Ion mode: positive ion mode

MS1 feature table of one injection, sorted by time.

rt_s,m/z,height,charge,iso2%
58,501.038,3.4e1,-,-
58,553.054,3.4e1,-,-
58,463.058,2.1e1,-,-
58,219.030,1.7e1,-,-
59,519.001,3.0e1,-,-
59,174.892,2.9e1,-,-
59,554.952,1.9e1,-,-
59,537.079,1.8e1,-,-
60,667.889,1.6e1,-,-
60,636.962,1.4e1,-,-
60,497.012,1.3e1,-,-
61,275.999,3.5e1,-,-
61,494.014,1.8e1,-,-
61,335.058,1.4e1,-,-
61,261.045,2.0e1,-,-
61,369.917,1.2e1,-,-
62,643.167,2.5e1,-,-
62,495.019,3.2e1,1,-
62,261.051,2.9e1,-,-
62,630.940,1.2e1,-,-
62,335.068,1.0e1,-,-
63,148.063,5.0e1,-,-
63,205.956,1.9e1,-,-
64,322.082,1.4e1,-,-
66,495.010,1.8e1,-,-
66,128.954,1.6e1,-,-
66,129.014,1.0e1,-,-
67,286.924,1.8e1,-,-
67,321.971,3.3e1,-,-
67,157.014,3.3e1,-,-
67,116.071,1.0e1,-,-
68,322.969,3.6e1,-,-
68,205.952,3.2e1,-,-
68,231.976,2.3e1,-,-
68,334.970,2.2e1,-,-
69,324.980,2.2e1,-,-
69,265.017,2.1e1,-,-
69,143.959,1.2e1,-,-
69,157.011,2.7e1,-,-
69,264.015,1.3e1,-,-
70,189.040,1.8e1,-,-
70,159.947,1.0e1,-,-
71,123.054,1.4e1,-,-
72,242.995,5.0e1,-,-
74,130.050,3.4e1,-,-
74,242.991,5.1e1,-,-
74,322.086,1.2e1,-,-
75,158.962,3.3e1,-,-
75,130.970,2.2e1,-,-
76,277.104,4.1e1,-,-
76,174.081,1.8e1,-,-
76,133.059,1.6e1,-,-
77,147.075,1.8e1,-,-
78,152.061,4.9e1,-,-
78,397.041,1.0e1,-,-
78,136.065,1.2e1,-,-
79,145.966,1.6e1,-,-
79,189.039,2.2e1,-,-
79,130.091,2.0e1,-,-
79,115.040,1.8e1,-,-
79,439.013,1.3e1,-,-
80,227.020,2.2e1,-,-
80,143.033,1.9e1,-,-
81,124.041,2.3e1,-,-
81,322.082,1.1e1,-,-
81,247.043,2.6e1,-,-
81,364.068,1.1e1,-,-
82,130.970,3.2e1,-,-
82,130.967,2.6e1,-,-
82,202.953,1.1e1,-,-
83,113.965,2.4e1,-,-
85,307.031,1.6e1,-,-
85,246.982,1.0e1,-,-
85,269.973,1.6e1,-,-
87,104.055,3.3e1,-,-
87,231.009,2.1e1,-,-
87,123.057,1.5e1,-,-
87,143.036,1.5e1,-,-
87,435.962,1.5e1,-,-
89,320.152,1.1e1,-,-
90,130.046,1.5e1,-,-
90,452.998,2.6e1,-,-
90,694.926,1.2e1,-,-
91,450.983,4.9e1,-,-
91,443.960,2.0e1,-,-
91,256.125,1.8e1,-,-
91,147.077,1.6e1,-,-
91,189.041,1.3e1,-,-
91,143.034,5.2e1,-,-
91,228.046,5.0e1,-,-
91,125.024,4.9e1,1,-
91,141.019,4.7e1,-,-
91,442.972,2.4e1,-,-
91,148.058,1.4e1,-,-
92,123.011,2.2e1,-,-
92,111.010,5.4e1,-,-
92,391.982,3.8e1,-,-
92,147.032,3.4e1,-,-
92,189.125,2.2e1,-,-
93,230.989,4.3e1,-,-
93,263.960,3.1e1,-,-
93,157.016,5.2e1,-,-
93,335.946,3.5e1,-,-
93,307.077,1.8e1,-,-
93,143.958,1.6e1,-,-
93,322.086,1.3e1,-,-
93,436.991,1.3e1,-,-
94,201.957,3.0e1,-,-
94,409.026,2.5e1,-,-
94,406.142,2.3e1,-,-
94,338.096,1.5e1,-,-
95,175.115,1.1e1,-,-
97,114.972,1.4e1,-,-
98,261.061,2.3e1,-,-
98,111.028,1.1e1,-,-
98,107.950,1.0e1,-,-
99,143.958,2.1e1,-,-
99,229.973,1.6e1,-,-
102,228.969,2.6e1,-,-
102,211.964,1.5e1,-,-
107,117.936,1.6e1,-,-
107,101.026,1.0e1,-,-
108,128.954,3.5e1,-,-
108,206.007,1.0e1,-,-
109,182.084,3.5e1,-,-
109,121.068,2.4e1,-,-
109,314.069,1.1e1,-,-
109,385.085,3.5e1,-,-
109,645.156,2.7e1,-,-
109,697.090,2.1e1,-,-
110,313.575,2.5e1,-,-
110,190.072,1.6e1,-,-
110,343.106,1.3e1,-,-
110,515.113,1.3e1,-,-
110,307.586,1.3e1,-,-
110,487.056,1.3e1,-,-
111,316.002,1.7e1,-,-
112,143.958,1.1e1,-,-
113,416.012,2.7e1,-,-
113,229.154,3.1e1,-,-
113,148.056,1.3e1,-,-
114,666.070,4.1e1,-,-
114,298.563,2.8e1,-,-
114,308.578,1.5e1,-,-
114,111.021,1.3e1,-,-
114,269.164,4.5e1,-,-
114,259.045,3.2e1,-,-
114,486.118,1.4e1,-,-
115,189.960,4.6e1,-,-
115,217.957,4.1e1,-,-
115,241.155,3.4e1,-,-
115,219.132,2.9e1,-,-
116,113.963,4.3e1,-,-
116,247.133,3.1e1,-,-
116,205.038,2.3e1,-,-
117,159.028,1.4e1,-,-
117,112.963,1.2e1,-,-
117,117.938,1.0e1,-,-
118,139.023,1.1e1,-,-
118,636.089,1.9e1,-,-
119,133.107,4.0e1,-,-
119,695.128,1.3e1,-,-
120,290.089,1.3e1,-,-
121,130.968,4.2e1,-,-
121,114.970,1.5e1,-,-
122,233.152,4.1e1,-,-
122,116.070,3.5e1,-,-
122,186.958,1.8e1,-,-
122,484.124,1.0e1,-,-
123,258.147,2.3e1,-,-
123,193.132,1.2e1,-,-
123,288.205,2.5e1,-,-
127,348.081,1.5e1,-,-
128,307.076,1.9e1,-,-
128,111.023,1.7e1,-,-
128,347.105,1.5e1,-,-
128,145.930,1.4e1,-,-
129,141.961,5.2e1,-,-
130,186.958,2.7e1,-,-
130,275.109,1.2e1,-,-
132,261.143,4.3e1,-,-
132,139.022,1.1e1,-,-
133,115.967,1.5e1,-,-
136,335.132,3.2e1,-,-
136,158.004,1.2e1,-,-
139,538.126,4.3e1,-,-
139,115.962,1.0e1,-,-
140,186.959,2.6e1,-,-
141,189.126,2.9e1,-,-
141,156.973,1.2e1,-,-
142,145.934,1.8e1,-,-
142,268.112,1.2e1,-,-
143,243.053,1.1e1,-,-
143,179.052,1.9e1,-,-
143,114.973,1.4e1,-,-
144,215.141,1.3e1,-,-
146,112.958,1.4e1,-,-
146,336.053,1.0e1,-,-
147,179.047,1.3e1,-,-
147,186.149,1.2e1,-,-
